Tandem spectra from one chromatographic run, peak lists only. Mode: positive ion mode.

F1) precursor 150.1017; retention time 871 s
80.9462  29.35, 108.9043  16.11, 110.0603  12.40, 110.0849  7.03, 117.0727  15.70, 133.0787  4.96, 134.0814  8.68, 150.1038  100.00

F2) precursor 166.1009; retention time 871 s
83.0590  24.33, 120.0784  8.33, 121.9550  6.00, 123.0753  9.00, 124.0871  50.67, 125.0809  30.33, 125.1107  9.67, 138.1025  6.33, 141.9806  7.33, 147.0934  7.00, 148.0830  12.67, 149.0797  6.00, 166.0981  100.00

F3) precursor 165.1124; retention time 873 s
91.0234  8.76, 119.9735  15.82, 122.0921  6.49, 123.0913  13.84, 124.0705  7.91, 124.0857  5.93, 125.0795  8.76, 137.1075  7.91, 138.0894  8.47, 147.0920  5.65, 148.0820  5.93, 149.0679  16.38, 163.1180  7.91, 165.1110  100.00

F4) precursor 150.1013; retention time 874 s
93.0557  8.64, 95.0593  6.31, 108.0543  6.98, 108.9018  5.32, 109.0742  18.93, 110.0702  6.31, 121.0754  6.65, 122.0707  8.31, 132.0810  5.98, 133.0779  7.64, 134.0703  7.31, 136.0846  9.30, 150.1003  100.00

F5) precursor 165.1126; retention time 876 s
111.0698  3.83, 119.9794  7.14, 120.0292  6.38, 125.0805  12.24, 126.0779  4.85, 138.1048  8.16, 147.0891  22.96, 148.0852  27.05, 162.8573  5.87, 165.1104  100.00

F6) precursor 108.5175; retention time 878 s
84.8712  40.26, 88.0042  55.52, 96.0088  23.60, 97.0087  34.72, 98.0124  100.00

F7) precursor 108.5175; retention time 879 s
78.9990  5.48, 83.9998  7.31, 87.0010  4.79, 88.0027  10.05, 89.0031  13.01, 96.0078  23.06, 97.0077  32.64, 97.9503  8.45, 98.0138  100.00, 105.0118  9.59, 106.0135  10.50

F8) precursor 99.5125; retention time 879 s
88.0043  42.19, 97.0097  100.00, 98.0070  20.07

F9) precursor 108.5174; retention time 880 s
74.9977  7.21, 76.9326  5.36, 77.9967  11.34, 86.0077  16.08, 87.0051  72.17, 93.9597  5.15, 95.0115  7.42, 95.0297  6.81, 96.0083  25.37, 97.0098  19.80, 97.0284  6.39, 98.0133  100.00, 101.0083  6.19, 105.0134  5.36

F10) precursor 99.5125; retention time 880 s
79.0027  5.92, 87.0052  4.97, 88.0049  35.79, 88.0247  4.71, 89.0055  6.75, 96.0087  4.52, 97.0094  100.00, 98.0076  16.94

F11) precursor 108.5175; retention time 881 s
77.9986  4.08, 87.0048  100.00, 88.0051  8.48, 88.0249  5.06, 94.0108  4.40, 96.0090  21.86, 97.0027  5.22, 98.0127  41.60, 99.9476  4.08, 105.0139  10.77, 106.0157  11.42, 106.9557  5.38

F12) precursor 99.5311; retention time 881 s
78.9984  5.58, 87.0050  25.49, 88.0051  37.18, 89.0027  24.44, 94.0003  5.58, 96.0094  30.54, 96.9848  5.58, 97.0101  100.00, 97.0282  14.31, 98.0067  26.71

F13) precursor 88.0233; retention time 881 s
77.9974  100.00, 82.0140  42.43, 86.0063  68.20

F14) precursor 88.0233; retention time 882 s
86.0074  100.00

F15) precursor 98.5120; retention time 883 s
78.0012  4.52, 87.0040  51.56, 95.0094  6.60, 96.0084  100.00, 97.0104  12.87

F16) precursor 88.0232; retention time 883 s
74.9388  34.07, 74.9990  90.90, 78.0009  100.00, 86.0055  70.45, 88.0242  59.10

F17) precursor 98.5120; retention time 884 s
86.0085  4.61, 87.0038  100.00, 95.0134  4.35, 96.0091  78.81

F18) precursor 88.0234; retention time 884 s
77.9961  100.00, 82.9993  37.51, 84.0023  60.92, 86.0064  87.51

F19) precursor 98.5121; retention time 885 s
86.0087  5.34, 87.0047  88.33, 88.0042  5.73, 90.9459  6.29, 95.0118  5.67, 96.0099  100.00, 97.0100  5.90

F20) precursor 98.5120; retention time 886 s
77.9989  9.83, 87.0047  100.00, 90.9473  5.33, 95.0106  7.89, 96.0093  95.41, 97.0096  4.75

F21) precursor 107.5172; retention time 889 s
81.9989  11.28, 86.0063  100.00, 87.0046  47.36, 88.9520  7.52, 95.0106  76.71, 96.0126  21.42, 97.0077  27.08, 104.0190  28.96

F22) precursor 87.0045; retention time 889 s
84.9820  6.74, 87.0048  100.00

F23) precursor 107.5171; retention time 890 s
78.9996  14.28, 79.0181  9.38, 82.9965  12.50, 86.0058  100.00, 86.9557  16.97, 90.9383  10.27, 93.0192  12.95, 94.0108  14.28, 95.0100  71.44, 96.0108  13.39, 97.0053  11.61, 98.0174  8.93, 99.0170  18.30, 104.0175  31.25

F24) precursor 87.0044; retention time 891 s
85.0053  100.00, 87.0045  76.32

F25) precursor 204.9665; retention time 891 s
113.9634  23.13, 146.9614  14.12, 157.0655  18.43, 160.0153  72.56, 166.9626  12.94, 169.0199  33.72, 171.0331  12.55, 172.0225  36.47, 175.0223  14.12, 185.0629  33.33, 192.0387  100.00, 193.0416  15.69, 202.9170  14.90, 204.9698  20.40

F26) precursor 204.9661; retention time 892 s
131.9784  17.04, 136.9282  25.12, 139.9876  22.42, 158.0106  22.42, 160.0126  21.52, 172.0252  100.00, 180.9474  19.29, 181.9476  19.73, 182.9982  17.93, 183.0360  22.42, 185.0582  35.86, 186.9526  26.46, 192.0374  86.08, 204.9654  40.36

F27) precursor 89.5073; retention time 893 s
77.9997  5.65, 87.0044  100.00

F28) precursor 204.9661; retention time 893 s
98.9588  13.93, 113.9677  14.43, 114.9711  16.42, 131.9751  22.39, 148.9951  14.93, 160.0170  51.76, 172.0264  27.86, 178.0546  14.93, 185.0601  39.31, 186.9564  15.92, 191.0511  26.37, 192.0366  100.00, 203.0458  15.92, 204.9662  22.39

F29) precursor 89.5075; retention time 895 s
86.0070  4.22, 87.0042  100.00

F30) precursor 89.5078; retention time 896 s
78.0000  5.02, 87.0042  100.00

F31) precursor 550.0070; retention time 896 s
115.9597  12.54, 133.9709  18.88, 134.9725  5.84, 151.9790  4.64, 185.9488  5.58, 247.9299  6.87, 250.9083  5.49, 453.9463  4.72, 521.7543  4.72, 526.0013  10.47, 526.9907  100.00, 527.4958  14.16, 538.5007  11.24, 538.9925  4.64

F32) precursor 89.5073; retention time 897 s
86.0076  4.24, 87.0044  100.00

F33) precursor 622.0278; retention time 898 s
123.9987  7.28, 162.9668  11.74, 164.9635  8.22, 245.9410  12.67, 327.9860  11.04, 329.9539  11.74, 331.9567  13.38, 352.0394  7.28, 476.0016  8.69, 530.8241  11.27, 550.6932  7.51, 558.0286  7.04, 576.2164  7.28, 622.0360  100.00

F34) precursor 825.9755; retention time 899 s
247.9324  10.87, 263.9059  14.49, 319.9310  11.96, 337.8957  32.25, 388.9907  17.03, 470.9453  11.60, 472.9328  12.68, 582.9246  13.05, 693.9534  14.14, 694.9630  11.23, 695.9641  11.23, 770.0705  15.22, 822.0056  12.32, 825.9694  100.00

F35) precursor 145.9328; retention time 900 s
84.9590  100.00, 109.9616  9.25, 114.9698  10.13, 115.9436  7.93, 116.9717  8.37, 117.9848  12.34, 118.9429  19.38, 119.9730  9.25, 121.9660  34.35, 122.0192  44.48, 123.9442  9.69, 123.9674  22.02, 125.9580  11.01, 131.9719  25.12

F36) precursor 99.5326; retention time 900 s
77.9974  4.62, 86.0080  6.85, 87.0045  100.00, 90.9479  16.31, 96.0095  42.82, 97.0116  7.97

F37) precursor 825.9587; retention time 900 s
243.8966  17.86, 245.8943  18.25, 336.8525  11.11, 337.8987  20.24, 355.9074  11.90, 357.8993  13.49, 359.9038  11.90, 431.9482  12.30, 469.9091  17.07, 581.9244  14.69, 604.8176  17.07, 677.9803  15.08, 715.9458  13.10, 825.9666  100.00

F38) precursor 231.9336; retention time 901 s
92.0572  12.88, 96.0534  13.48, 131.0485  10.78, 155.0891  8.98, 168.9239  17.07, 175.0381  15.27, 178.9192  10.78, 180.8876  10.18, 186.9378  13.48, 204.9442  13.77, 208.9411  13.17, 226.9550  12.88, 227.9234  10.48, 230.0909  100.00

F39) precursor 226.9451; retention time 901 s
98.9724  13.62, 114.9733  13.05, 126.9431  9.41, 145.9324  10.36, 159.0450  17.66, 160.9701  9.79, 161.9694  10.75, 163.9384  19.96, 175.0392  46.07, 181.9505  20.73, 184.9671  17.85, 186.9563  71.97, 187.0378  24.18, 204.9675  100.00

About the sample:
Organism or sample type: Citrus sinensis
Mass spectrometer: maXis 4G
Preparation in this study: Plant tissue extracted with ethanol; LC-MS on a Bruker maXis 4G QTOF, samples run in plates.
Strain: Parson Brown
Material: Roots
Genotype: rootstock: Sour Orange
Hlb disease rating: 4
Health: Sick
Title: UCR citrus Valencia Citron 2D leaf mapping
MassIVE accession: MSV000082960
